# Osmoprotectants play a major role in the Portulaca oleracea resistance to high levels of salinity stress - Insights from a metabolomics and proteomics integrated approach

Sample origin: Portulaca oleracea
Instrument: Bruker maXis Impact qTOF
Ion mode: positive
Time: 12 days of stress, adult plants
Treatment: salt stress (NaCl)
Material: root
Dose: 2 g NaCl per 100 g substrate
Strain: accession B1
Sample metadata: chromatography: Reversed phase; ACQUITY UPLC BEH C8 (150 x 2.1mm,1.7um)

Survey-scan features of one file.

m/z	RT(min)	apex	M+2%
536.438	14.68	1.0e3	-
897.142	14.68	8.6e2	-
855.621	14.68	7.3e2	-
308.195	14.69	8.1e2	-
664.466	14.70	9.2e2	-
344.229	14.70	8.9e2	-
700.511	14.70	8.1e2	-
693.494	14.70	7.8e2	-
681.494	14.71	1.1e3	-
1013.226	14.71	8.0e2	-
752.038	14.71	7.6e2	-
877.668	14.72	1.1e3	-
926.163	14.72	9.8e2	-
723.017	14.73	8.0e2	-
797.581	14.73	8.9e2	-
361.028	14.74	1.0e3	-
388.254	14.74	8.7e2	-
856.739	14.75	1.3e3	-
482.406	14.75	9.7e2	-
758.221	14.75	8.0e2	-
1222.992	14.75	7.6e2	-
836.273	14.75	7.5e2	-
345.132	14.76	1.4e3	-
777.896	14.76	9.2e2	-
954.682	14.77	1.0e3	-
353.266	14.77	8.7e2	-
896.641	14.77	8.0e2	-
406.330	14.77	7.9e2	-
874.969	14.78	1.0e3	-
486.307	14.78	9.1e2	-
720.191	14.78	9.5e2	-
360.323	14.78	8.8e2	-
982.878	14.79	7.4e2	-
468.389	14.79	7.3e2	-
718.585	14.81	1.1e3	-
324.153	14.81	1.0e3	-
857.747	14.81	7.8e2	-
471.796	14.82	9.3e2	-
867.620	14.83	1.5e3	-
308.194	14.83	8.1e2	-
913.664	14.83	8.9e2	-
809.577	14.84	1.1e3	-
896.642	14.84	9.5e2	-
955.186	14.84	8.4e2	-
522.598	14.85	8.6e2	-
378.902	14.88	1.0e3	-
739.204	14.88	9.2e2	-
781.059	14.88	9.4e2	-
719.857	14.89	1.0e3	-
430.913	14.89	9.9e2	-
722.773	14.90	8.8e2	-
810.080	14.92	8.7e2	-
839.652	14.93	9.6e2	-
700.844	14.93	9.6e2	-
780.557	14.93	9.5e2	-
473.828	14.94	8.0e2	-
327.203	14.95	1.2e3	-
835.941	14.95	1.0e3	-
845.744	14.95	9.4e2	-
720.192	14.96	1.1e3	-
778.232	14.96	8.8e2	-
817.262	14.96	8.2e2	-
809.578	14.97	8.8e2	-
818.723	14.97	8.5e2	-
827.650	14.98	8.7e2	-
758.552	14.99	9.0e2	-
933.016	14.99	8.3e2	-
874.968	15.00	9.7e2	-
1042.251	15.00	9.3e2	-
838.600	15.00	7.9e2	-
897.143	15.01	1.0e3	-
306.894	15.02	1.2e3	-
388.255	15.02	1.1e3	-
810.081	15.02	9.8e2	-
778.567	15.02	8.1e2	-
681.161	15.03	8.4e2	-
984.205	15.03	8.0e2	-
461.363	15.03	9.3e2	-
844.740	15.04	1.6e3	-
700.507	15.04	7.9e2	-
752.037	15.04	7.4e2	-
896.643	15.04	7.3e2	-
759.221	15.06	1.4e3	-
473.830	15.06	9.2e2	-
720.527	15.06	7.7e2	-
523.865	15.07	9.7e2	-
359.316	15.07	8.1e2	-
696.657	15.08	1.1e3	-
458.261	15.08	8.1e2	-
954.686	15.08	7.8e2	-
777.898	15.08	9.9e2	-
781.060	15.08	8.9e2	-
874.969	15.09	9.0e2	-
361.028	15.10	9.6e2	-
433.333	15.10	8.0e2	-
344.227	15.10	7.8e2	-
838.601	15.11	8.6e2	-
797.581	15.12	1.1e3	-
865.669	15.12	9.6e2	-
983.704	15.12	7.3e2	-
